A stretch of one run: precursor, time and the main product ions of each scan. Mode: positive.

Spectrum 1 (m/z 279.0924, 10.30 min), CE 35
57.9615 <100>
93.1230 <91>
94.1238 <82>
115.9216 <94>
150.8064 <85>
208.2522 <93>

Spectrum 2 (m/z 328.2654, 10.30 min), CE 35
68.9351 <16>
75.0259 <30>
89.0592 <40>
93.0361 <62>
98.9837 <100>
117.0727 <21>
150.9434 <20>
283.1748 <22>
287.8530 <22>
303.7329 <22>

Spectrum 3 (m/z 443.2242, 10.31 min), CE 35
70.0647 <100>
74.8830 <42>
77.0058 <39>
86.0596 <45>
127.0862 <57>
146.0883 <42>
147.1452 <43>
185.9916 <40>
187.0006 <40>
203.1838 <44>
244.1279 <39>
365.6710 <39>
432.7060 <38>

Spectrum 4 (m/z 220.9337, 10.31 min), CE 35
59.9413 <35>
72.0068 <42>
90.9761 <100>
105.0056 <39>
105.0107 <31>

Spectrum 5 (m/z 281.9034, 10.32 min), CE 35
73.0277 <47>
87.0505 <48>
90.9761 <100>
136.9942 <47>
194.2379 <47>
209.0043 <46>
224.7873 <48>
229.8951 <52>

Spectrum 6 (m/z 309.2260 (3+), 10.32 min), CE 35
108.2832 <44>
109.8091 <41>
127.6818 <49>
129.7889 <49>
173.4575 <58>
173.4640 <94>
177.4102 <55>
180.9898 <58>
195.8745 <62>
218.8178 <64>
234.6827 <55>
257.8762 <100>
259.9461 <65>
270.9230 <71>
292.2321 <74>
303.1083 <65>
395.6740 <66>
915.7169 <73>

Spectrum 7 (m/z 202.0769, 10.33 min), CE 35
72.0804 <11>
77.9375 <3>
83.9685 <3>
90.1048 <3>
94.9275 <3>
114.0908 <8>
117.1485 <3>
140.8286 <3>
170.9761 <3>
202.0769 <100>

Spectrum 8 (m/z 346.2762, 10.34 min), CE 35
75.0258 <54>
93.0361 <70>
117.0726 <35>
216.9869 <25>
286.2188 <41>
304.2295 <100>
305.3239 <27>
339.4123 <27>

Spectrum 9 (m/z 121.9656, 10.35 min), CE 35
80.0491 <88>
94.0647 <100>
114.9162 <69>
116.0790 <69>

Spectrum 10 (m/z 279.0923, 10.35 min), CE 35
78.8721 <31>
108.8580 <34>
180.8925 <38>
184.9598 <40>
194.0893 <100>

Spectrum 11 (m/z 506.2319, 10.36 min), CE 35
71.0852 <6>
89.0593 <8>
133.0854 <9>
215.9850 <7>
368.6789 <7>
419.1993 <9>
506.2320 <100>

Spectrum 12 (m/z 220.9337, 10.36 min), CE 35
53.6771 <19>
55.7521 <21>
55.7592 <19>
58.0851 <16>
62.7808 <18>
62.7978 <20>
65.7042 <15>
71.7147 <17>
72.8957 <16>
90.9762 <100>
103.4214 <16>
111.1801 <18>
129.7870 <17>
133.4722 <17>
173.4600 <83>
176.5789 <19>
218.4901 <20>

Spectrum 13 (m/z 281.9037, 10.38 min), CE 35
62.0098 <53>
68.8945 <53>
90.9761 <100>

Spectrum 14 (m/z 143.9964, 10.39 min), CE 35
83.8774 <44>
98.0961 <100>
122.9057 <58>

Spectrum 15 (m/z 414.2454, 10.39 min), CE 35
70.0647 <31>
95.9128 <12>
141.9986 <13>
231.8100 <14>
238.8562 <12>
265.2396 <14>
269.1589 <20>
271.1534 <31>
414.2449 <100>

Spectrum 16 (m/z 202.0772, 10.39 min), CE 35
72.0804 <4>
117.9517 <3>
155.1753 <4>
160.1338 <3>
202.0769 <100>

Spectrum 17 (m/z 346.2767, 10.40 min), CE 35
75.0256 <96>
77.8986 <25>
93.0361 <93>
117.0726 <50>
126.0512 <25>
162.9081 <28>
212.0810 <27>
304.2293 <100>
308.2269 <27>
317.2703 <29>

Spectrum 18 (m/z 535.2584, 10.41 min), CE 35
71.9051 <7>
89.0591 <12>
129.9230 <7>
190.2055 <7>
203.2193 <7>
362.1784 <11>
422.1255 <8>
499.9384 <8>
535.2581 <100>

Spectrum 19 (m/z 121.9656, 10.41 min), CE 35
55.0139 <66>
93.0569 <81>
94.0644 <81>
95.0484 <100>

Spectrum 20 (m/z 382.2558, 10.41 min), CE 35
70.0648 <24>
75.0237 <14>
79.0322 <14>
115.0747 <23>
129.1012 <19>
161.1372 <15>
254.1609 <19>
382.2556 <100>

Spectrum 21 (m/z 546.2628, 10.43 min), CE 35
79.9768 <8>
88.0373 <7>
134.8201 <6>
226.8863 <8>
236.1663 <7>
447.1956 <17>
546.2634 <100>

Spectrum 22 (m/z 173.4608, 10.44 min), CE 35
82.9550 <82>
86.0780 <95>
106.0825 <98>
117.9833 <84>
158.1656 <92>
169.8479 <91>
170.0869 <100>

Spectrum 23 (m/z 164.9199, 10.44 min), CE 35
60.9757 <84>
62.9813 <90>
103.0043 <97>
123.8345 <100>
150.0408 <92>
164.9196 <85>

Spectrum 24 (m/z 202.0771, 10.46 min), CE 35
54.8008 <3>
74.6932 <3>
84.5055 <3>
102.0906 <4>
153.1754 <3>
173.4583 <9>
202.0769 <100>

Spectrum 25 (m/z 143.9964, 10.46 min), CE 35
53.0021 <52>
84.0803 <100>
84.9594 <91>
98.0959 <75>
116.9713 <69>

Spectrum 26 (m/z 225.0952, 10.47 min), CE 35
93.9086 <13>
109.8456 <13>
168.1434 <16>
225.0951 <100>

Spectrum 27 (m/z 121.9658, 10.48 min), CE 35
50.5178 <100>
59.5795 <75>
65.9367 <78>
69.3074 <86>
88.4305 <96>
101.4821 <86>
118.5559 <85>
119.6359 <95>

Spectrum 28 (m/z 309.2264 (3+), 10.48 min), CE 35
109.2952 <35>
137.4754 <37>
147.3497 <60>
147.3589 <100>
147.3679 <76>
147.3774 <57>
151.2827 <36>
156.3481 <37>
173.4566 <47>
173.4638 <70>
176.1572 <45>
182.9839 <39>
183.7367 <40>
190.4437 <39>
311.7390 <48>
318.0736 <56>
427.1023 <47>
617.4833 <52>

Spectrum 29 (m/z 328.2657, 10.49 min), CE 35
75.0256 <50>
92.9986 <22>
93.0361 <73>
98.9836 <100>
117.0726 <32>
133.0850 <23>
210.8439 <22>
292.3020 <23>

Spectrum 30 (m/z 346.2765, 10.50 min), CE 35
75.0258 <71>
93.0362 <99>
102.8841 <37>
115.0686 <27>
117.0725 <48>
117.8787 <31>
148.8257 <29>
179.0909 <28>
301.8155 <26>
304.2294 <100>

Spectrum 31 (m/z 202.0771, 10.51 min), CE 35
134.9683 <3>
145.1727 <3>
155.9606 <3>
202.0769 <100>

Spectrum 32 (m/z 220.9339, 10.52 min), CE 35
54.9635 <24>
81.0771 <24>
90.9761 <100>
175.0279 <32>

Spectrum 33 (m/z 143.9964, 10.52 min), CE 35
58.9422 <65>
98.0960 <100>
135.9205 <65>

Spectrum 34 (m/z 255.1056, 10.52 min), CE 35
57.1667 <19>
59.7923 <19>
61.1268 <18>
67.6312 <17>
71.3099 <17>
83.5558 <17>
85.1174 <19>
94.1039 <19>
96.4407 <19>
141.5034 <17>
147.3441 <19>
173.4552 <39>
173.4644 <100>
255.1053 <32>

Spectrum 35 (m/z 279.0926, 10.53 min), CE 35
61.9518 <89>
65.8917 <94>
86.1216 <100>
153.9014 <88>

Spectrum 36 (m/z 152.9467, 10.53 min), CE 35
59.6515 <40>
60.7068 <33>
68.0313 <34>
77.2097 <38>
80.6101 <32>
89.2408 <35>
95.4881 <37>
108.0436 <36>
108.7648 <38>
119.2031 <41>
147.3340 <40>
147.3445 <37>
147.3533 <79>
147.3636 <100>
147.3723 <43>

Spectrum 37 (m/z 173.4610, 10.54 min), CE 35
53.5269 <42>
54.2148 <38>
54.4278 <36>
62.3345 <45>
62.7250 <37>
72.8192 <35>
173.4635 <100>

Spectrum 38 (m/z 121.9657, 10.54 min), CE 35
74.7898 <80>
75.1942 <57>
87.2504 <62>
89.9329 <66>
93.0567 <100>
95.0807 <61>
100.4913 <64>

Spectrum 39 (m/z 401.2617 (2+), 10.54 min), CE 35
118.8230 <29>
133.0853 <53>
135.1221 <30>
135.4980 <28>
140.3099 <37>
147.4997 <32>
155.7905 <33>
173.4574 <100>
173.4660 <81>
187.9098 <37>
193.6159 <37>
211.7493 <42>
213.6278 <39>
281.1217 <45>
363.0077 <50>
471.0142 <42>
490.8631 <48>
626.9108 <51>

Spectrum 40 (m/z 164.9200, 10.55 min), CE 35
50.0615 <100>
54.0361 <100>
126.0785 <86>
151.8388 <97>
164.9193 <91>

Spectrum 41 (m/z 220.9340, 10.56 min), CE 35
55.8048 <20>
62.4909 <19>
74.4824 <17>
77.1053 <18>
80.5705 <18>
90.9761 <100>
94.2030 <20>
97.4578 <19>
115.5692 <18>
123.1608 <18>
126.2155 <18>
173.4632 <63>
201.6718 <16>

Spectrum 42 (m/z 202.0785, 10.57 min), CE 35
58.0646 <3>
60.9684 <4>
86.8712 <3>
90.9910 <3>
99.9881 <3>
112.8760 <3>
129.9842 <3>
152.1727 <3>
158.0266 <4>
202.0769 <100>

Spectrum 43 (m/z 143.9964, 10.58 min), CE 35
73.8771 <73>
98.0962 <99>
116.9713 <100>

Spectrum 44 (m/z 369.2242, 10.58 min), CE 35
70.0647 <100>
72.0806 <43>
164.9193 <44>
193.9506 <32>
194.0786 <37>

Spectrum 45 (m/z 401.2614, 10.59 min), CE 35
64.9435 <61>
89.0592 <100>
108.0921 <67>
133.0851 <70>
350.3912 <70>
350.4146 <74>

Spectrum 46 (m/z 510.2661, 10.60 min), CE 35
70.0647 <55>
71.9487 <19>
127.0858 <37>
155.0810 <26>
358.1916 <22>
510.2676 <100>

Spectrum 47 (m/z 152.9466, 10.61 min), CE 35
50.9575 <100>
51.0094 <95>
51.1929 <85>
61.4300 <83>
63.3813 <90>
68.1588 <98>
95.0904 <93>

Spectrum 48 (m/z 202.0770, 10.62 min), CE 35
100.0206 <3>
103.1336 <3>
170.2096 <3>
202.0770 <100>

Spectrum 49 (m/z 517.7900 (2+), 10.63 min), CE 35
107.9792 <20>
112.1658 <20>
115.3146 <20>
123.0359 <26>
138.0071 <28>
147.3407 <25>
147.3496 <46>
147.3589 <58>
147.3675 <44>
147.3761 <35>
147.3864 <29>
156.0589 <27>
205.1776 <27>
230.9651 <32>
263.9537 <33>
441.8920 <34>
585.3096 <34>
838.4459 <100>

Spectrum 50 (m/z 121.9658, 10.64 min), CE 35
66.9814 <88>
80.0236 <100>
80.0489 <99>
87.9951 <90>
91.0561 <93>
93.0569 <98>
94.0646 <98>
102.9925 <97>

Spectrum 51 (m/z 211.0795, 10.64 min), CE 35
83.9614 <54>
86.1059 <52>
90.9224 <45>
127.9007 <42>
132.0237 <58>
211.0788 <100>

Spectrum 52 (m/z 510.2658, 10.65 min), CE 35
70.0648 <35>
86.9162 <22>
127.0858 <68>
155.0812 <25>
158.8462 <20>
164.9126 <23>
172.2134 <21>
233.0352 <25>
267.2520 <21>
396.2886 <25>
408.6996 <20>
493.2383 <40>
510.2658 <100>

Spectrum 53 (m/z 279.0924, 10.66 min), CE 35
58.0357 <93>
72.8834 <100>
134.0896 <94>
160.8696 <89>
163.8424 <86>
223.8321 <97>
228.7734 <84>
238.0080 <85>
248.0677 <82>
250.1449 <92>

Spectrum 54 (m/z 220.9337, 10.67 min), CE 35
71.5515 <20>
81.6766 <18>
84.1593 <21>
90.9761 <100>
93.6847 <19>
105.2772 <19>
107.8638 <20>
113.1901 <20>
121.4531 <20>
144.8069 <19>
154.3831 <22>
173.4563 <44>
173.4651 <33>
216.8069 <21>

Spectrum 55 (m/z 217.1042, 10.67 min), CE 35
55.8943 <45>
69.9644 <38>
71.9313 <41>
77.0407 <47>
80.9474 <100>
111.0440 <58>
128.1033 <46>
217.1048 <90>

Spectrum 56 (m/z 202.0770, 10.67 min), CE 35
61.9927 <3>
81.0932 <3>
83.0398 <3>
89.8810 <3>
89.9584 <3>
147.0109 <3>
202.0768 <100>

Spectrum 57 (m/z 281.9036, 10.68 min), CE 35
90.9762 <100>
95.0862 <56>
164.2110 <55>
170.0655 <54>
220.2375 <67>
229.2789 <59>
230.2404 <56>
253.9750 <64>

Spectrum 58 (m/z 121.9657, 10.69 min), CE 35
51.6944 <100>
52.7291 <64>
55.7468 <78>
72.7312 <71>
74.4472 <66>
94.0647 <84>
95.7223 <73>
97.7033 <78>
107.6301 <75>

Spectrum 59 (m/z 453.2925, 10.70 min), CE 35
70.0648 <11>
99.1089 <9>
211.1541 <10>
268.1755 <13>
357.8459 <12>
388.0978 <8>
410.9044 <6>
453.2921 <100>

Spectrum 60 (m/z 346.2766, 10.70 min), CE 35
67.9338 <18>
69.0616 <21>
75.0257 <46>
75.8884 <22>
93.0361 <77>
116.1334 <23>
117.0725 <59>
120.1308 <22>
286.2179 <24>
304.2289 <100>
335.7746 <24>

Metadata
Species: Homo sapiens
Mass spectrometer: Obitrap ID-X Tribrid
Sample: method: HILIC, positive ESI, metabolomics; time: 790 days post-mortem; material: tibial bone; decomposition stage: Skeletonised; clinical group: deceased body donor
Dataset: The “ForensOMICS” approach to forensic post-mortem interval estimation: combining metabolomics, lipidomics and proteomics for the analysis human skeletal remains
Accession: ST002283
